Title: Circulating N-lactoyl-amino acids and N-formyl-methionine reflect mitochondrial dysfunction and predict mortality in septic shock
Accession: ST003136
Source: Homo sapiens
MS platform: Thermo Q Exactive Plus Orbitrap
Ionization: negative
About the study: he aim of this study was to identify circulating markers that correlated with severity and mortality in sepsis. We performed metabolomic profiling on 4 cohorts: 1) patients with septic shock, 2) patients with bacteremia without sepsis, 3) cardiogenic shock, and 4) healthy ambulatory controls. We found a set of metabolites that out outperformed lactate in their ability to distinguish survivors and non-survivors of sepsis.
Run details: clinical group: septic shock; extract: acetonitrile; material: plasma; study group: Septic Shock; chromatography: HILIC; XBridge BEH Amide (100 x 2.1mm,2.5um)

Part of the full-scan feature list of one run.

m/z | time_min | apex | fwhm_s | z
179.038 | 6.06 | 2.5e5 | 9 | -
449.162 | 6.06 | 2.2e5 | 6 | -
129.019 | 6.06 | 1.5e5 | 7 | -
123.956 | 6.06 | 1.1e5 | 15 | -
125.024 | 6.08 | 9.1e5 | 6 | -
332.034 | 6.08 | 2.2e5 | 5 | -
496.179 | 6.08 | 1.9e5 | 6 | -
181.072 | 6.08 | 1.9e5 | 7 | -
420.098 | 6.08 | 1.7e5 | 5 | -
487.179 | 6.08 | 1.5e5 | 5 | -
146.046 | 6.10 | 1.2e6 | 6 | -
174.088 | 6.10 | 8.4e5 | 6 | -
131.083 | 6.10 | 7.4e5 | 6 | -
256.091 | 6.10 | 6.5e5 | 6 | -
168.028 | 6.10 | 5.2e5 | 6 | -
250.031 | 6.10 | 4.4e5 | 6 | -
307.115 | 6.10 | 4.3e5 | 7 | -
81.035 | 6.10 | 3.6e5 | 7 | -
99.045 | 6.10 | 3.1e5 | 9 | -
645.029 | 6.10 | 2.5e5 | 7 | -
149.045 | 6.10 | 2.3e5 | 10 | -
409.096 | 6.10 | 2.0e5 | 7 | -
228.049 | 6.10 | 1.9e5 | 5 | -
237.036 | 6.10 | 1.9e5 | 9 | -
261.036 | 6.10 | 1.2e5 | 7 | -
225.038 | 6.12 | 1.3e6 | 9 | -
119.035 | 6.12 | 1.1e6 | 9 | -
87.009 | 6.12 | 1.1e6 | 8 | -
183.027 | 6.12 | 1.0e6 | 10 | -
95.014 | 6.12 | 9.8e5 | 8 | -
384.115 | 6.12 | 9.5e5 | 7 | -
323.098 | 6.12 | 8.6e5 | 7 | -
363.091 | 6.12 | 7.4e5 | 9 | -
261.059 | 6.12 | 6.7e5 | 9 | -
131.035 | 6.12 | 6.2e5 | 12 | -
85.030 | 6.12 | 5.0e5 | 9 | -
153.017 | 6.12 | 4.7e5 | 10 | -
387.114 | 6.12 | 4.4e5 | 8 | -
705.207 | 6.12 | 4.1e5 | 6 | -
647.139 | 6.12 | 4.0e5 | 7 | -
683.225 | 6.12 | 3.7e5 | 6 | -
195.028 | 6.12 | 3.3e5 | 7 | -
338.095 | 6.12 | 3.2e5 | 6 | -
281.088 | 6.12 | 2.8e5 | 17 | -
431.141 | 6.12 | 2.8e5 | 8 | -
345.080 | 6.12 | 2.5e5 | 6 | -
857.088 | 6.12 | 2.5e5 | 8 | -
686.030 | 6.12 | 2.4e5 | 9 | -
197.043 | 6.12 | 2.1e5 | 10 | -
133.014 | 6.12 | 2.0e5 | 17 | -
469.117 | 6.12 | 1.9e5 | 7 | -
377.086 | 6.12 | 1.6e5 | 6 | -
124.040 | 6.12 | 1.1e5 | 8 | -
527.097 | 6.14 | 1.2e6 | 7 | 1
445.094 | 6.14 | 9.1e5 | 8 | -
303.070 | 6.14 | 7.5e5 | 8 | -
221.067 | 6.14 | 7.4e5 | 27 | -
325.052 | 6.14 | 6.5e5 | 8 | -
133.051 | 6.14 | 6.2e5 | 7 | -
691.103 | 6.14 | 4.5e5 | 8 | -
385.073 | 6.14 | 3.2e5 | 9 | -
265.030 | 6.14 | 2.2e5 | 9 | -
833.128 | 6.14 | 2.0e5 | 10 | -
773.106 | 6.14 | 2.0e5 | 7 | -
347.034 | 6.14 | 1.7e5 | 7 | -
307.041 | 6.14 | 1.6e5 | 6 | -
136.033 | 6.14 | 1.3e5 | 7 | -
609.100 | 6.16 | 9.5e5 | 9 | 1
751.125 | 6.16 | 9.1e5 | 8 | 1
141.029 | 6.16 | 6.6e5 | 24 | -
407.055 | 6.16 | 5.0e5 | 8 | -
775.085 | 6.16 | 3.7e5 | 7 | -
223.131 | 6.16 | 3.4e5 | 14 | -
693.083 | 6.16 | 2.2e5 | 7 | -
74.025 | 6.16 | 1.9e5 | 20 | -
699.000 | 6.16 | 1.9e5 | 6 | -
263.077 | 6.16 | 1.8e5 | 7 | -
489.058 | 6.16 | 1.5e5 | 8 | -
939.092 | 6.16 | 1.5e5 | 8 | -
389.044 | 6.16 | 1.4e5 | 5 | -
305.202 | 6.18 | 3.7e5 | 26 | -
305.000 | 6.18 | 2.6e5 | 15 | -
386.779 | 6.18 | 2.5e5 | 8 | 2
575.495 | 6.18 | 2.0e5 | 20 | -
126.006 | 6.18 | 1.8e5 | 12 | -
374.015 | 6.18 | 1.7e5 | 7 | -
124.047 | 6.18 | 1.4e5 | 16 | -
140.999 | 6.20 | 8.6e5 | 8 | -
141.028 | 6.20 | 7.6e5 | 9 | -
141.037 | 6.20 | 6.5e5 | 10 | -
128.005 | 6.20 | 3.9e5 | 9 | -
635.991 | 6.20 | 3.8e5 | 7 | 2
628.477 | 6.20 | 3.1e5 | 9 | -
873.984 | 6.20 | 3.0e5 | 6 | -
809.025 | 6.20 | 2.0e5 | 8 | -
587.476 | 6.20 | 1.9e5 | 10 | -
304.962 | 6.20 | 1.3e5 | 6 | -
117.259 | 6.20 | 1.2e5 | 7 | -
782.958 | 6.20 | 1.1e5 | 8 | -
720.951 | 6.20 | 1.1e5 | 14 | -
879.044 | 6.21 | 1.2e6 | 6 | -
615.995 | 6.21 | 1.2e6 | 8 | 1
141.035 | 6.21 | 1.1e6 | 7 | -
614.986 | 6.21 | 1.1e6 | 10 | -
668.978 | 6.21 | 1.0e6 | 8 | -
926.967 | 6.21 | 1.0e6 | 8 | 1
697.997 | 6.21 | 1.0e6 | 8 | -
709.979 | 6.21 | 8.9e5 | 8 | -
387.052 | 6.21 | 8.2e5 | 9 | -
140.997 | 6.21 | 8.1e5 | 13 | -
985.008 | 6.21 | 7.3e5 | 6 | 1
791.982 | 6.21 | 7.0e5 | 8 | -
750.980 | 6.21 | 6.8e5 | 7 | 2
780.000 | 6.21 | 6.5e5 | 7 | -
961.046 | 6.21 | 5.7e5 | 5 | -
70.340 | 6.21 | 5.2e5 | 8 | -
469.064 | 6.21 | 4.7e5 | 6 | -
537.017 | 6.21 | 4.7e5 | 6 | -
803.962 | 6.21 | 4.4e5 | 8 | -
710.481 | 6.21 | 3.7e5 | 9 | -
468.995 | 6.21 | 3.7e5 | 6 | -
860.994 | 6.21 | 3.5e5 | 10 | -
669.479 | 6.21 | 3.3e5 | 12 | -
598.955 | 6.21 | 3.2e5 | 9 | -
698.500 | 6.21 | 3.1e5 | 7 | -
862.003 | 6.21 | 3.1e5 | 6 | 1
673.028 | 6.21 | 2.9e5 | 8 | -
387.060 | 6.21 | 2.9e5 | 6 | -
856.944 | 6.21 | 2.7e5 | 7 | -
884.956 | 6.21 | 2.6e5 | 10 | -
73.002 | 6.21 | 2.4e5 | 6 | -
780.503 | 6.21 | 2.3e5 | 5 | -
897.508 | 6.21 | 1.9e5 | 9 | -
938.947 | 6.21 | 1.9e5 | 6 | -
672.971 | 6.21 | 1.9e5 | 5 | -
639.955 | 6.21 | 1.8e5 | 8 | -
802.953 | 6.21 | 1.6e5 | 15 | -
289.012 | 6.21 | 1.5e5 | 13 | -
371.015 | 6.21 | 1.4e5 | 7 | -
722.461 | 6.21 | 1.3e5 | 9 | -
73.002 | 6.21 | 1.3e5 | 13 | -
903.511 | 6.21 | 1.2e5 | 5 | -
141.026 | 6.23 | 1.3e6 | 33 | -
627.976 | 6.23 | 9.3e5 | 8 | -
844.964 | 6.23 | 8.9e5 | 8 | 1
762.961 | 6.23 | 8.9e5 | 10 | -
485.003 | 6.23 | 8.1e5 | 7 | -
696.989 | 6.23 | 8.0e5 | 9 | -
586.974 | 6.23 | 7.1e5 | 7 | -
778.992 | 6.23 | 6.8e5 | 8 | -
832.984 | 6.23 | 5.4e5 | 8 | -
649.010 | 6.23 | 4.5e5 | 8 | -
647.972 | 6.23 | 4.1e5 | 8 | -
885.964 | 6.23 | 4.1e5 | 6 | -
616.497 | 6.23 | 3.8e5 | 7 | 2
657.499 | 6.23 | 3.6e5 | 6 | -
594.990 | 6.23 | 3.5e5 | 8 | -
545.973 | 6.23 | 3.3e5 | 8 | -
688.973 | 6.23 | 3.3e5 | 8 | -
729.975 | 6.23 | 2.9e5 | 8 | -
553.988 | 6.23 | 2.7e5 | 9 | -
305.052 | 6.23 | 2.3e5 | 5 | -
553.014 | 6.23 | 2.3e5 | 8 | -
354.016 | 6.23 | 2.0e5 | 8 | -
966.958 | 6.23 | 2.0e5 | 7 | -
616.019 | 6.23 | 1.7e5 | 8 | -
676.993 | 6.23 | 1.6e5 | 6 | -
101.011 | 6.23 | 1.4e5 | 21 | -
142.996 | 6.25 | 9.4e5 | 25 | -
680.958 | 6.25 | 7.7e5 | 10 | -
532.983 | 6.25 | 7.3e5 | 18 | 1
413.170 | 6.25 | 6.2e5 | 5 | -
450.980 | 6.25 | 6.0e5 | 20 | -
721.958 | 6.25 | 3.8e5 | 10 | -
81.991 | 6.25 | 2.9e5 | 29 | -
606.970 | 6.25 | 2.8e5 | 6 | -
565.969 | 6.25 | 2.3e5 | 12 | -
741.957 | 6.25 | 2.0e5 | 13 | -
504.971 | 6.25 | 1.7e5 | 7 | -
272.013 | 6.25 | 1.2e5 | 22 | -
97.030 | 6.27 | 9.9e5 | 7 | -
101.061 | 6.27 | 7.6e5 | 10 | -
368.976 | 6.27 | 6.8e5 | 5 | -
328.000 | 6.27 | 1.9e5 | 13 | -
217.030 | 6.29 | 1.1e6 | 3 | -
131.046 | 6.29 | 1.1e6 | 6 | -
87.009 | 6.29 | 1.1e6 | 6 | -
119.017 | 6.29 | 9.6e5 | 5 | -
104.036 | 6.29 | 8.9e5 | 3 | -
427.127 | 6.29 | 7.8e5 | 3 | -
118.051 | 6.29 | 7.7e5 | 5 | -
225.062 | 6.29 | 6.0e5 | 3 | -
204.971 | 6.29 | 5.8e5 | 16 | -
149.045 | 6.29 | 5.4e5 | 21 | -
286.974 | 6.29 | 4.1e5 | 6 | -
433.146 | 6.29 | 3.7e5 | 3 | -
230.013 | 6.29 | 3.3e5 | 22 | -
181.072 | 6.29 | 3.3e5 | 7 | -
127.051 | 6.29 | 3.1e5 | 3 | -
128.035 | 6.29 | 2.8e5 | 22 | -
